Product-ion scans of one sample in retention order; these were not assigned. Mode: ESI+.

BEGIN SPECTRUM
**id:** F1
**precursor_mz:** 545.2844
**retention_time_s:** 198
> 140.041 109
> 140.070 109
> 155.058 115
> 159.002 103
> 169.047 91
> 185.043 175
> 245.066 177
> 258.066 99
> 272.128 119
> 275.075 161
> 299.112 89
> 301.104 125
> 309.166 89
> 315.147 103
> 331.099 338
> 332.104 99
> 345.119 89
> 359.128 93
> 359.187 91
> 388.158 89
> 389.200 111
> 391.394 103
> 397.060 95
> 443.184 304
> 444.194 191
> 444.490 97
> 445.205 165
> 457.218 105
> 471.218 999
> 472.222 334
> 478.148 119
> 521.163 95
> 527.284 119
> 528.286 159
> 528.820 121
> 543.275 101
END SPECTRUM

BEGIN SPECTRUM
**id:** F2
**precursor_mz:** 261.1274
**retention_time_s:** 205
> 105.014 71
> 113.959 53
> 134.981 56
> 162.969 67
> 178.948 53
> 179.970 46
> 180.940 67
> 181.044 76
> 183.118 82
> 183.145 74
> 189.022 62
> 189.118 64
> 201.082 71
> 203.854 58
> 207.101 96
> 209.070 56
> 219.094 85
> 220.019 79
> 220.940 68
> 246.047 61
> 259.112 73
> 259.283 52
> 261.131 999
END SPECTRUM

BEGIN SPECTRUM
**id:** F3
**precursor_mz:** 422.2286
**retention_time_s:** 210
> 131.084 77
> 135.123 47
> 167.153 45
> 168.046 167
> 179.079 62
> 182.061 53
> 184.132 45
> 191.144 80
> 194.063 115
> 205.172 45
> 208.080 171
> 223.168 51
> 232.079 106
> 236.074 219
> 237.077 48
> 241.099 46
> 268.101 317
> 278.124 45
> 302.158 69
> 327.188 56
> 336.179 190
> 337.176 74
> 354.189 305
> 355.192 118
> 356.188 140
> 372.198 943
> 373.199 245
> 374.198 85
> 386.214 126
> 387.214 55
> 395.855 48
> 404.224 999
> 405.226 339
> 406.222 140
> 407.234 44
> 420.152 59
END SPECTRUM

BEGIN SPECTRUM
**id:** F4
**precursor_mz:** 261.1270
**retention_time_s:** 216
> 115.961 52
> 124.990 57
> 127.032 48
> 156.889 62
> 158.073 63
> 160.999 54
> 162.975 47
> 169.060 61
> 178.941 66
> 179.146 81
> 179.962 47
> 180.948 66
> 181.096 51
> 181.951 55
> 187.052 54
> 194.935 74
> 197.976 100
> 200.966 69
> 201.082 65
> 203.063 48
> 208.131 70
> 210.998 47
> 219.099 52
> 226.155 59
> 242.111 65
> 243.093 52
> 243.168 51
> 258.143 74
> 259.042 63
> 259.109 96
> 259.215 48
> 261.131 999
END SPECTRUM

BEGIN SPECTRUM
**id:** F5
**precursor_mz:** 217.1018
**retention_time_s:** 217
> 117.110 107
> 131.905 88
> 133.929 96
> 143.072 92
> 149.095 71
> 175.059 67
> 176.997 109
> 178.948 96
> 180.058 105
> 187.120 84
> 193.080 121
> 211.973 73
> 213.046 103
> 214.102 101
> 215.089 142
> 215.117 54
> 217.105 999
END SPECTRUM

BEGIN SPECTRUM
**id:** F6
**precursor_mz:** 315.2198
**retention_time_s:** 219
> 107.966 799
> 119.050 672
> 143.063 944
> 162.972 708
> 163.109 799
> 175.098 890
> 206.910 781
> 225.124 853
> 230.894 708
> 232.940 872
> 235.053 926
> 248.918 944
> 251.235 944
> 253.087 636
> 272.964 853
> 275.033 872
> 277.965 853
> 281.213 636
> 293.101 999
> 293.135 890
> 294.950 708
> 297.194 890
> 300.145 853
> 313.146 763
> 313.210 890
> 313.281 908
END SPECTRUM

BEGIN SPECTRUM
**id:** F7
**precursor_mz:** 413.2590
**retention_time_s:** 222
> 150.054 62
> 153.046 70
> 155.069 81
> 170.964 69
> 175.043 62
> 187.068 69
> 194.776 82
> 195.090 86
> 225.004 79
> 240.879 67
> 255.069 72
> 276.956 93
> 286.945 79
> 287.947 65
> 288.914 60
> 289.090 64
> 290.964 62
> 295.070 81
> 301.131 82
> 301.936 91
> 302.843 64
> 305.892 67
> 306.212 64
> 318.928 64
> 320.195 77
> 322.389 94
> 322.868 84
> 337.097 72
> 352.069 137
> 354.056 70
> 358.817 84
> 383.047 98
> 387.340 91
> 389.156 62
> 410.260 64
> 413.262 999
END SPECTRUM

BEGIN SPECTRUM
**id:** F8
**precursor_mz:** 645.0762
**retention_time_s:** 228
> 199.783 240
> 220.939 250
> 222.017 255
> 229.110 210
> 253.153 225
> 257.022 220
> 321.067 230
> 366.093 240
> 371.973 235
> 375.108 205
> 379.273 205
> 410.078 934
> 411.078 624
> 412.081 869
> 413.087 330
> 422.091 245
> 436.154 220
> 437.189 619
> 438.114 205
> 438.226 225
> 442.905 205
> 445.930 265
> 480.122 280
> 480.959 220
> 495.077 210
> 502.522 255
> 520.777 210
> 541.092 240
> 545.913 320
> 565.125 215
> 575.216 265
> 605.285 220
> 609.113 999
> 610.116 654
> 611.108 439
> 612.103 255
END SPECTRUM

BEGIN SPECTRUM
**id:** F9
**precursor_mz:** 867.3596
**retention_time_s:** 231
> 128.957 38
> 159.005 41
> 263.162 37
> 426.785 40
> 437.195 249
> 438.197 95
> 439.200 68
> 441.291 33
> 453.168 999
> 453.233 44
> 454.173 294
> 454.256 52
> 455.166 165
> 456.170 74
> 457.205 32
> 585.249 36
> 595.851 33
> 598.282 41
> 609.232 34
> 654.664 37
> 727.367 41
> 785.679 43
> 805.360 37
> 867.369 42
END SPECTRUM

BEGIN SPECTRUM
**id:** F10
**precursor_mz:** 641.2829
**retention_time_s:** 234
> 151.974 140
> 156.045 165
> 178.034 169
> 195.115 144
> 222.023 536
> 264.957 194
> 285.962 140
> 286.908 129
> 308.042 230
> 338.103 133
> 340.045 97
> 352.041 194
> 410.075 999
> 411.078 176
> 418.891 169
> 482.064 126
> 495.087 151
> 521.044 137
> 522.804 158
> 527.858 133
> 539.070 137
> 539.116 144
> 563.055 133
> 565.119 234
> 566.120 147
> 581.903 140
> 609.105 611
> 610.116 237
> 630.649 133
END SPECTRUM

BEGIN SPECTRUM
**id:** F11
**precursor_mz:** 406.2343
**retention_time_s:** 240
> 97.013 112
> 98.015 77
> 112.021 72
> 144.093 75
> 145.093 66
> 149.027 70
> 152.050 79
> 154.059 80
> 158.992 73
> 159.115 157
> 162.035 107
> 163.054 80
> 164.053 87
> 172.054 75
> 178.065 213
> 180.156 73
> 188.052 72
> 203.917 73
> 219.100 75
> 222.093 66
> 230.095 70
> 231.099 75
> 232.113 82
> 245.167 93
> 250.147 84
> 270.132 77
> 315.705 77
> 338.191 232
> 346.972 82
> 351.211 73
> 356.203 276
> 364.859 82
> 370.222 452
> 388.232 999
> 389.232 271
> 389.721 80
END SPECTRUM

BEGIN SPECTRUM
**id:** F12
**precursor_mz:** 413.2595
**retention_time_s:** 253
> 130.037 87
> 150.972 95
> 155.044 95
> 177.108 82
> 214.912 82
> 215.090 100
> 249.917 111
> 269.076 95
> 269.240 127
> 279.153 89
> 289.905 104
> 301.142 91
> 323.218 135
> 324.826 80
> 325.099 78
> 326.935 84
> 327.130 115
> 333.151 78
> 333.987 109
> 350.883 89
> 352.282 166
> 357.201 78
> 370.886 91
> 381.855 115
> 391.046 124
> 392.152 107
> 393.296 102
> 410.262 133
> 411.161 84
> 411.226 120
> 411.349 78
> 411.416 118
> 413.264 999
END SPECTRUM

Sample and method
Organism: Cyanobacteria
Instrument: maXis
Preparation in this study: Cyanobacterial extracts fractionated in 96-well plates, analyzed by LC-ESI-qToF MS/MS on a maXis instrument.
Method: LC-ESI-qToF MS/MS, maXis
Data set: Cyanobacteria
